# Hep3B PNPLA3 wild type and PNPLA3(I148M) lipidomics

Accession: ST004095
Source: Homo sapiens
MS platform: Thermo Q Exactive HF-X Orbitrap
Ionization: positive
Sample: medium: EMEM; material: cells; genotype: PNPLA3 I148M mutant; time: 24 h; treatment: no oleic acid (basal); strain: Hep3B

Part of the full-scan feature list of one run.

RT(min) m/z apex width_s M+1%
13.05 908.6209 2.7e6 9 57
13.05 806.5057 2.0e6 9 36
13.05 1932.8773 1.6e6 6 -
13.05 732.5887 1.3e6 18 -
13.05 1547.5986 1.1e6 6 118
13.05 534.5241 1.0e6 9 -
13.05 769.9509 7.6e5 4 -
13.06 768.4871 6.7e6 8 43
13.06 762.3663 5.7e6 9 -
13.06 774.8161 5.3e6 9 -
13.06 775.8329 2.7e6 10 -
13.06 763.3559 2.6e6 10 -
13.06 631.5651 2.6e6 11 66
13.06 1517.1313 1.8e6 10 60
13.06 769.4502 1.7e6 5 -
13.06 891.5957 1.6e6 10 -
13.06 1541.1179 1.6e6 7 -
13.06 1582.1671 1.5e6 20 -
13.06 761.5081 1.3e6 10 -
13.06 341.3045 1.1e6 8 -
13.06 852.5066 9.6e5 9 -
13.06 302.7921 9.5e5 13 -
13.06 1929.3947 9.5e5 4 -
13.08 1559.0999 7.3e6 9 57
13.08 934.6363 1.1e6 11 -
13.08 749.6256 8.1e5 8 -
13.09 1543.1455 1.3e6 12 -
13.09 1622.2075 8.0e5 10 -
13.10 1516.1259 2.3e6 12 -
13.10 537.5350 1.7e6 11 -
13.10 1550.1186 1.4e6 10 -
13.10 1588.1282 1.1e6 5 90
13.10 748.6234 8.7e5 6 -
13.12 653.5491 3.2e6 8 -
13.12 654.5522 2.3e6 7 29
13.12 751.5933 1.7e6 17 -
13.12 540.5343 1.6e6 7 -
13.12 1584.1115 1.3e6 9 -
13.12 799.5439 1.3e6 5 -
13.12 888.6464 1.1e6 21 65
13.12 767.7708 9.9e5 9 -
13.12 755.4786 9.5e5 6 -
13.12 740.5193 8.3e5 17 -
13.12 1606.1732 8.0e5 6 -
13.12 781.1796 7.9e5 28 -
13.12 777.5663 7.6e5 9 -
13.13 658.5397 5.7e6 9 50
13.13 786.6663 3.0e6 23 -
13.13 760.6662 2.9e6 19 -
13.13 754.6156 1.8e6 59 -
13.13 1542.1433 1.1e6 21 -
13.13 339.2892 8.1e5 7 -
13.15 832.5820 4.1e6 22 53
13.15 760.5030 2.4e6 10 -
13.15 828.5734 1.9e6 11 49
13.15 688.5223 6.1e5 6 -
13.16 706.5377 3.8e6 40 -
13.16 1576.1323 1.0e6 10 -
13.16 1596.1919 8.9e5 10 -
13.16 1508.1613 8.8e5 4 -
13.16 641.5135 8.1e5 6 -
13.16 1544.1524 7.7e5 7 -
13.18 733.6207 6.2e6 13 49
13.18 684.5554 4.7e6 8 38
13.18 815.6253 3.9e6 16 16
13.18 550.6281 1.9e6 11 -
13.18 858.5975 1.1e6 9 -
13.18 1574.2004 1.0e6 16 -
13.18 1449.0868 7.2e5 3 -
13.19 1534.1813 8.4e5 6 -
13.19 786.1902 8.2e5 8 -
13.19 1583.1698 7.4e5 10 -
13.19 762.5492 7.0e5 10 -
13.21 816.5746 3.9e6 24 58
13.21 1546.1783 3.4e6 15 -
13.21 786.5320 2.5e6 18 -
13.21 1515.1160 9.5e5 9 -
13.21 1598.2079 8.0e5 14 93
13.22 782.6038 7.1e5 16 -
13.22 1478.1129 6.6e5 16 -
13.22 796.0767 6.1e5 14 -
13.24 707.5405 1.9e6 42 -
13.24 813.5475 9.2e5 9 -
13.24 1357.8320 7.2e5 6 -
13.24 775.5608 6.7e5 10 -
13.25 786.6856 3.1e6 23 51
13.25 790.6120 1.7e6 16 -
13.25 753.5489 1.3e6 9 -
13.25 825.5588 1.3e6 25 -
13.25 1552.1279 1.1e6 10 86
13.25 566.5500 1.1e6 8 -
13.25 787.6716 1.1e6 18 -
13.25 752.5591 9.1e5 10 -
13.25 828.5059 7.9e5 4 -
13.25 1519.1476 7.7e5 13 -
13.25 782.5057 6.8e5 9 -
13.25 1527.1185 6.6e5 7 -
13.26 766.5352 6.7e6 9 48
13.26 1531.1500 4.3e6 9 53
13.26 1504.1303 3.5e6 9 81
13.26 794.6053 2.8e6 10 -
13.26 787.5181 1.6e6 19 66
13.26 787.5348 1.1e6 18 -
13.26 1534.0965 1.0e6 5 97
13.26 1335.8513 9.4e5 7 97
13.26 882.6057 8.6e5 5 -
13.26 551.5025 8.4e5 4 -
13.26 704.5208 7.6e5 11 -
13.26 659.5129 6.8e5 81 -
13.26 821.6242 6.2e5 15 -
13.28 1488.0991 4.3e6 6 91
13.28 313.2733 1.3e6 12 -
13.28 282.2788 1.2e6 9 -
13.28 786.7341 8.3e5 12 -
13.28 815.5616 8.0e5 27 -
13.28 1511.0846 7.5e5 5 -
13.29 841.5789 9.4e5 24 -
13.29 1526.1135 7.1e5 8 -
13.31 809.6504 3.7e6 18 44
13.31 1482.9032 2.1e6 5 81
13.31 793.0885 1.9e6 18 -
13.31 1148.7655 1.6e6 6 69
13.31 738.6495 8.2e5 7 -
13.31 750.5278 7.5e5 8 -
13.31 876.5695 7.2e5 23 -
13.32 780.1901 1.7e6 18 -
13.32 795.6083 1.1e6 16 -
13.32 794.1060 8.4e5 26 -
13.34 824.5565 2.6e6 22 -
13.34 934.6368 9.7e5 5 -
13.35 840.5754 2.1e6 15 -
13.35 830.6377 1.7e6 20 -
13.35 527.4344 7.1e5 59 -
13.35 783.6361 6.6e5 9 -
13.35 787.0015 6.5e5 10 -
13.35 1569.1589 6.1e5 8 -
13.37 891.5948 5.8e6 7 55
13.37 913.5770 2.0e6 7 48
13.37 779.5645 9.8e5 18 -
13.37 809.0820 6.4e5 8 -
13.37 802.5767 6.0e5 14 -
13.38 829.6776 1.0e6 13 47
13.38 944.5572 6.4e5 10 -
13.40 818.6055 4.9e6 18 62
13.40 745.6568 1.5e6 16 48
13.40 831.6387 1.2e6 16 -
13.40 842.5877 1.1e6 14 -
13.40 1028.9164 8.1e5 27 -
13.41 798.5954 3.9e6 35 49
13.41 1279.8231 3.5e6 6 78
13.41 771.6344 1.4e6 13 58
13.41 804.6217 1.1e6 21 -
13.41 730.5366 8.5e5 32 48
13.41 826.5579 7.4e5 13 -
13.42 384.3254 6.7e5 9 -
13.44 798.5412 2.3e6 24 -
13.44 1323.0416 1.1e6 7 91
13.46 1349.0576 1.5e6 10 86
13.46 1106.7543 1.4e6 8 50
13.46 1309.8358 9.6e5 8 75
13.46 691.5263 7.1e5 7 -
13.47 1103.9388 5.9e6 5 81
13.47 579.4377 3.1e6 6 48
13.47 1337.0561 8.6e5 8 82
13.47 1119.9142 6.8e5 4 -
13.49 745.6204 6.8e6 14 45
13.49 558.5087 4.8e6 6 30
13.49 285.2420 3.6e6 6 20
13.49 806.5679 3.4e6 10 50
13.49 523.4715 2.6e6 6 32
13.49 825.6178 1.4e6 27 40
13.49 686.5731 1.4e6 6 51
13.49 848.6160 1.3e6 14 49
13.50 1129.9545 4.8e6 6 71
13.50 1535.1801 6.3e5 22 -
13.51 986.7120 1.1e6 7 51
13.51 876.6444 6.4e5 11 -
13.53 1158.9789 6.2e5 6 -
13.55 1080.7391 2.6e6 6 53
13.55 846.5990 9.2e5 11 -
13.55 723.5101 8.7e5 30 -
13.55 1375.0733 8.2e5 20 84
13.55 1171.9461 7.1e5 6 69
13.56 605.4536 4.4e6 11 43
13.56 774.6664 9.4e5 23 -
13.56 672.5250 9.2e5 84 -
13.56 1363.0717 9.1e5 16 -
13.58 1155.9700 6.1e6 7 73
13.58 688.5502 2.1e6 7 47
13.58 1232.0012 1.6e6 8 69
13.58 1206.9891 1.5e6 5 -
13.58 1205.9847 1.2e6 6 -
13.58 1151.0148 8.1e5 7 71
13.58 778.6113 7.6e5 29 -
13.59 313.2733 5.5e6 7 21
13.59 863.6340 3.2e6 17 -
13.59 655.4688 3.2e6 7 37
13.59 1253.8090 1.1e6 4 46
13.59 361.2733 1.1e6 5 -
13.59 662.5346 1.0e6 6 -
13.59 618.5165 7.0e5 5 -
13.59 703.6542 6.5e5 61 -
13.61 339.2889 4.9e6 9 25
13.61 549.4872 4.1e6 8 39
13.61 658.5947 7.3e5 78 -
13.61 1177.0309 6.5e5 4 -
13.61 822.6350 6.5e5 9 -
13.62 311.2576 5.9e6 8 24
13.62 1181.9859 4.9e6 9 82
13.62 575.5025 3.2e6 8 41
13.62 643.5287 2.0e6 7 49
13.62 780.5507 1.9e6 22 46
13.62 934.6365 1.8e6 5 45
13.62 617.5489 1.7e6 8 40
13.62 780.9407 9.3e5 14 -
13.62 768.3347 8.9e5 17 -
13.62 1258.0178 8.7e5 8 77
13.62 593.5123 7.9e5 7 -
13.62 1534.1766 6.6e5 26 -
13.64 631.4694 4.5e6 9 48
13.64 681.4842 3.3e6 10 44
13.64 524.5397 1.3e6 6 33
13.64 1571.1792 6.9e5 12 -
13.64 655.5642 6.5e5 15 -
13.65 702.5420 4.8e6 11 36
13.65 797.6530 4.2e6 20 50
13.65 774.5170 1.4e6 22 -
13.65 653.5495 1.3e6 8 60
13.65 1389.0880 1.3e6 10 62
13.65 813.5495 7.7e5 34 -
13.65 1528.1284 7.6e5 7 101
13.65 1519.1501 6.4e5 13 -
13.65 1543.1449 6.2e5 9 -
13.67 792.5504 5.0e6 9 50
13.67 1208.0012 2.1e6 8 78
13.67 1530.1441 1.2e6 9 -
13.67 755.5391 9.9e5 11 -
13.68 629.5499 6.6e6 8 45
13.68 1132.7708 3.1e6 6 63
13.68 1540.1300 1.9e6 6 89
13.68 1544.1620 1.7e6 8 75
13.68 214.4657 1.2e6 16 -
13.68 1564.1334 9.7e5 6 84
13.68 1502.1169 9.7e5 6 101
13.68 1582.1778 8.7e5 9 112
13.68 1401.0878 7.1e5 19 102
13.70 860.6134 3.1e6 16 53
13.70 591.5342 2.4e6 11 47
13.70 1570.1744 1.0e6 9 -
13.70 850.5694 8.5e5 15 59
13.70 740.5560 7.8e5 18 -
13.71 850.6314 2.3e6 15 -
13.71 766.5713 9.5e5 14 59
13.73 686.5734 2.6e6 7 38
13.73 728.5582 2.6e6 11 57
13.73 754.5345 2.0e6 12 -
13.73 691.5264 1.6e6 8 51
13.73 1364.0769 8.2e5 16 69
13.76 812.5636 6.7e5 19 -
13.77 699.6027 1.2e6 80 -
13.77 851.6340 1.1e6 15 -
13.80 1263.8300 1.8e6 7 60
13.80 772.6411 6.5e5 10 -
13.83 774.5340 1.2e6 19 -
13.84 771.6362 1.5e6 15 -
13.84 804.5740 6.4e5 24 -
13.86 641.5484 8.5e5 7 34
13.86 970.7189 8.1e5 7 61
13.88 890.6371 6.7e5 7 -
13.89 794.6052 5.6e6 19 50
13.89 550.5536 1.2e6 5 29
13.90 824.6142 3.9e6 21 -
13.90 1106.7552 2.3e6 7 76
13.90 657.5917 1.3e6 63 -
13.90 604.5060 1.1e6 7 53
13.90 1154.0762 7.1e5 4 65
13.90 264.2684 7.0e5 7 -
13.92 610.5404 5.6e6 6 47
13.92 820.6212 4.5e6 28 54
13.92 631.4693 3.2e6 7 44
13.92 778.5743 2.4e6 9 60
13.92 610.5862 2.2e6 7 41
13.92 1181.0384 2.1e6 6 77
13.92 842.5907 1.9e6 13 52
13.92 1207.9934 1.6e6 5 69
13.92 575.5027 1.4e6 6 -
13.92 868.6058 1.3e6 17 48
13.92 1207.0552 1.1e6 6 54
13.92 530.5292 7.2e5 7 -
13.92 468.3890 6.7e5 74 -
13.93 337.2733 1.9e6 7 28
13.93 313.2733 1.4e6 8 20
13.93 1234.0177 1.4e6 6 98
13.95 636.5556 6.2e6 8 42
13.95 657.4851 2.7e6 9 28
13.95 825.6186 1.8e6 17 -
13.95 339.2891 1.0e6 8 -
13.95 704.6306 7.7e5 41 -
13.95 601.5184 7.5e5 8 51
13.97 641.5110 7.0e6 9 43
13.97 1279.8235 7.6e5 6 61
13.98 826.6308 4.4e6 30 -
13.98 352.2455 6.5e5 27 -
14.00 723.6013 3.4e6 33 48
14.01 1237.8134 1.9e6 6 67
14.01 271.1513 7.9e5 20 -
14.03 745.6548 3.7e6 28 -
14.03 729.6606 1.9e6 26 38
14.03 1005.8557 1.4e6 35 -
14.03 1011.9053 1.1e6 18 -
14.03 725.6869 6.7e5 27 -
14.04 274.2737 2.1e6 52 -
14.04 707.6050 1.6e6 35 53
14.04 1027.9123 1.5e6 29 69
14.06 668.6166 9.7e5 45 -
14.06 824.6607 6.3e5 7 55
14.07 746.6590 1.4e6 29 -
14.09 830.5918 6.6e5 17 48
14.11 748.6129 3.4e6 25 15
14.11 772.6204 3.2e6 26 -
14.11 686.5738 1.8e6 10 51
14.11 641.5971 1.2e6 7 44
14.11 707.4957 1.0e6 13 54
14.11 658.6239 9.0e5 14 54
14.11 665.5112 7.4e5 7 -
14.11 1012.9089 7.0e5 19 -
14.12 818.5660 2.8e6 7 57
14.12 768.5876 2.3e6 26 51
14.12 691.5268 2.0e6 7 49
14.12 655.5653 1.8e6 7 55
14.14 732.5892 9.4e5 18 -
14.14 640.5624 9.0e5 7 44
14.14 1566.1455 8.4e5 6 98
14.14 683.6566 7.7e5 72 -
14.14 618.5805 6.7e5 7 40
14.14 600.5708 6.1e5 7 55
14.15 846.5997 7.9e6 8 55
14.15 773.6241 1.5e6 23 -
14.15 633.5807 1.0e6 7 46
14.15 742.5717 7.4e5 26 -
14.15 717.5436 6.8e5 6 -
14.16 910.6356 1.1e6 7 52
14.18 792.5503 4.3e6 7 58
14.18 629.5497 4.2e6 7 39
14.18 1540.1311 1.2e6 5 96
14.18 866.2013 6.9e5 9 87
14.18 814.5326 6.4e5 7 54
14.20 888.6466 3.1e6 12 56
14.20 827.6336 2.6e6 29 27
14.20 1353.8607 1.8e6 7 76
14.20 1120.7700 1.2e6 7 75
14.20 1370.8882 8.8e5 7 71
14.20 712.5871 7.9e5 7 60
14.20 719.6493 6.3e5 56 -
14.21 891.6652 1.9e6 16 -
14.23 556.4414 1.1e6 70 -
14.23 758.6052 1.0e6 12 -
14.23 713.6552 6.0e5 57 -
14.24 796.6204 6.9e6 13 48
14.24 574.5550 3.2e6 6 52
14.24 614.5476 2.7e6 7 51
14.24 1558.1766 9.6e5 6 78
14.24 804.6300 6.8e5 8 -
14.25 807.6344 3.6e6 12 50
14.25 592.5657 3.3e6 7 47
14.25 848.6110 2.0e6 14 -
14.25 818.6019 8.0e5 10 -
14.25 666.5109 6.2e5 6 -
14.27 822.6363 2.9e6 14 -
14.27 660.5555 9.6e5 9 61
14.27 946.5713 8.8e5 10 -
14.27 892.6671 6.7e5 14 -
14.28 890.6623 3.5e6 16 -
14.28 862.6304 2.8e6 12 -
14.28 878.5854 1.2e6 11 -
14.28 852.6453 9.1e5 12 -
14.28 783.6535 6.4e5 7 -
14.30 610.5393 5.0e6 7 38
14.30 605.5831 3.7e6 6 38
14.30 1398.1483 2.7e6 6 76
14.30 636.5551 2.0e6 9 50
14.30 299.2577 1.4e6 6 -
14.30 626.5137 1.4e6 6 -
14.30 346.3329 1.4e6 7 -
14.30 1198.0890 1.4e6 4 95
14.30 570.5467 1.0e6 7 58
14.30 667.5260 1.0e6 4 -
14.30 603.4945 6.7e5 11 -
14.33 820.5834 6.3e6 7 49
14.33 826.5717 4.7e6 13 58
14.33 781.6195 3.0e6 10 43
14.33 852.5866 1.8e6 11 57
14.33 863.6338 1.5e6 12 -
14.33 823.6398 1.5e6 13 -
14.33 844.5801 1.3e6 5 52
14.33 681.5806 1.1e6 9 -
14.33 742.5345 9.3e5 9 -
14.33 879.5876 6.3e5 10 -
14.34 789.6547 4.2e6 9 -
14.34 756.6345 3.3e6 7 55
